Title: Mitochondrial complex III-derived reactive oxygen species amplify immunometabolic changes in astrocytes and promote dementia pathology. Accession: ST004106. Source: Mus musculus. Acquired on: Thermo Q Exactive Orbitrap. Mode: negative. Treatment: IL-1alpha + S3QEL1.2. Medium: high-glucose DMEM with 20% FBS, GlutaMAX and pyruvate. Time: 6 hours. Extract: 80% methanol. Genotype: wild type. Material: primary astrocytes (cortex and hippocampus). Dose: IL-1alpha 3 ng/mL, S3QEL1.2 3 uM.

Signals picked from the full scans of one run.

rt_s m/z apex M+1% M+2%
470 218.103 2.1e6 - -
470 146.966 1.3e6 - -
471 124.040 7.4e5 - -
473 243.062 1.1e6 10 -
473 155.002 5.1e5 - -
476 89.024 1.6e8 - -
478 124.040 7.2e5 - -
479 187.042 2.5e7 6 1
479 186.045 6.3e6 5 26
479 171.027 1.2e6 6 -
479 112.999 7.3e5 7 -
480 89.024 2.1e8 3 1
480 261.046 7.7e5 12 14
481 231.036 1.2e6 14 14
481 201.038 1.1e6 6 -
484 87.009 1.5e6 - -
484 89.027 1.4e6 - -
484 89.021 1.3e6 - -
484 89.028 5.3e5 - -
485 116.072 1.5e6 - -
485 112.999 7.5e5 - -
498 116.072 4.0e7 6 -
498 258.083 7.2e5 14 13
501 130.087 3.8e6 - -
501 112.999 6.8e5 - -
501 155.002 5.9e5 - -
501 88.004 5.1e5 4 -
501 101.024 4.7e5 - -
503 114.056 2.7e6 6 1
509 151.061 1.2e6 5 -
510 128.035 1.1e7 6 1
510 146.966 1.6e6 - -
516 151.026 3.2e6 5 -
520 151.026 3.3e6 - -
520 112.999 7.2e5 - -
520 88.004 4.7e5 - -
522 155.002 6.0e5 - -
533 143.035 7.2e5 - -
535 222.134 2.2e6 10 -
535 366.108 1.8e6 - -
537 89.024 1.2e7 - -
537 367.105 7.0e6 13 3
537 360.130 2.0e6 16 3
537 113.024 1.4e6 7 -
537 343.187 6.3e5 17 -
538 180.066 1.3e7 - -
538 179.056 5.9e6 7 1
538 146.046 2.8e6 5 1
538 161.045 1.1e6 7 8
538 143.035 1.0e6 8 3
538 262.069 6.6e5 12 -
538 326.109 5.6e5 15 -
540 71.014 6.7e5 4 -
540 155.002 4.9e5 4 -
545 242.051 2.0e6 - -
547 215.033 9.5e6 6 32
547 189.040 2.4e6 9 1
547 124.991 1.3e6 2 4
547 124.040 8.8e5 - -
547 126.905 8.4e5 - -
548 155.002 5.7e5 - -
558 155.002 7.6e5 - -
558 173.093 5.5e5 8 -
559 157.036 5.2e6 4 1
559 112.999 6.3e5 - -
561 370.140 7.8e5 - -
562 371.136 3.0e6 13 3
563 181.072 2.0e7 7 1
563 217.048 5.7e6 6 33
564 244.067 1.5e6 7 2
575 141.017 5.7e6 4 1
575 119.035 4.3e6 - -
575 143.035 1.9e6 - -
575 369.120 1.6e6 14 2
575 155.002 8.4e5 - -
576 161.045 2.5e6 - -
576 131.035 8.5e5 - -
576 112.999 6.0e5 - -
576 181.029 4.7e5 - -
580 172.958 6.3e5 - -
581 116.072 1.9e6 - -
581 88.004 4.9e5 - -
582 89.024 1.4e7 - -
582 101.024 3.6e6 - -
582 71.014 1.9e6 - -
582 125.024 5.3e5 - -
583 87.009 1.9e6 - -
583 124.040 1.1e6 - -
585 85.029 1.0e6 - -
586 128.010 1.3e6 3 -
587 89.024 2.8e7 - -
587 149.045 3.2e6 - -
587 87.009 2.2e6 - -
587 105.019 1.7e6 3 -
587 139.984 1.4e6 - -
587 125.024 1.0e6 - -
588 88.040 6.1e5 - -
588 115.040 5.2e5 7 -
590 112.999 6.9e5 - -
592 179.056 6.4e7 - -
592 161.045 1.1e7 - -
592 143.035 8.2e6 0 1
592 71.014 5.2e6 - -
592 212.023 8.7e5 5 -
592 114.028 8.3e5 - -
592 95.014 6.8e5 - -
592 115.040 5.2e5 7 -
593 316.116 2.6e7 11 2
593 367.105 2.3e7 14 3
593 310.114 1.5e7 12 2
593 130.051 6.9e6 5 -
593 242.052 6.5e6 - -
593 242.080 6.4e6 9 1
593 310.125 5.4e6 11 6
593 128.035 3.1e6 - -
593 139.984 2.6e6 2 8
593 359.119 1.3e6 8 -
593 128.010 1.1e6 - -
593 124.040 1.0e6 - -
593 292.072 9.1e5 8 26
593 398.119 8.9e5 - -
593 573.219 6.4e5 18 -
593 189.088 6.4e5 - -
594 366.108 6.1e6 - -
594 135.045 6.7e5 - -
595 154.062 1.2e7 - -
596 89.024 2.5e7 - -
596 161.045 1.0e7 - -
596 130.062 4.0e6 - -
596 141.017 3.6e6 - -
596 149.045 2.2e6 - -
596 387.165 1.4e6 14 -
596 124.040 9.7e5 - -
596 131.046 7.5e5 - -
596 132.030 7.2e5 - -
597 88.040 3.4e6 - -
597 212.065 5.2e5 - -
602 120.038 6.9e5 - -
605 135.030 6.4e7 3 1
605 315.093 2.4e6 11 -
605 323.079 2.0e6 9 -
605 200.054 1.4e6 8 -
605 90.028 1.0e6 - -
605 331.113 9.6e5 11 -
605 75.009 6.6e5 - -
605 322.082 5.6e5 - -
606 125.024 1.3e6 9 -
606 117.019 8.0e5 - -
606 102.028 5.2e5 - -
607 154.062 1.6e8 7 -
607 118.051 1.3e8 0 1
607 298.114 7.9e7 12 2
607 334.125 1.9e7 13 2
607 113.024 1.7e7 7 1
607 119.054 5.9e6 2 -
607 180.059 5.8e6 16 2
607 131.035 4.4e6 - -
607 74.025 2.1e6 - -
607 155.059 1.7e6 - -
607 240.080 1.3e6 - -
607 72.009 1.1e6 - -
607 162.049 9.6e5 19 -
607 89.044 9.0e5 - -
607 144.038 7.1e5 - -
607 162.077 6.7e5 - -
607 306.100 5.8e5 17 -
607 300.039 5.3e5 - -
607 179.048 5.2e5 - -
607 309.131 4.9e5 - -
608 378.151 3.6e7 15 2
608 367.105 1.9e7 14 3
608 268.103 6.5e6 11 1
608 547.168 2.3e6 - -
608 277.033 1.7e6 7 -
608 287.052 9.5e5 - -
608 546.172 6.0e5 - -
608 137.036 4.7e5 - -
609 154.067 6.6e5 - -
610 161.045 1.4e7 - -
610 239.077 1.3e7 - -
610 245.043 1.0e7 6 2
610 221.066 4.9e6 - -
610 87.009 2.7e6 4 -
610 116.072 1.9e6 - -
610 130.087 1.7e6 - -
610 85.029 1.5e6 - -
610 124.040 1.1e6 10 -
610 236.065 9.9e5 - -
610 112.999 7.5e5 - -
610 460.154 6.8e5 17 -
610 115.040 6.7e5 5 -
612 179.056 7.9e7 - -
612 89.024 3.2e7 - -
612 119.035 1.6e7 5 1
612 101.024 1.2e7 - -
612 143.035 1.1e7 - -
612 71.014 6.4e6 4 -
612 149.045 3.1e6 6 -
612 95.014 9.4e5 - -
612 225.061 6.0e5 5 -
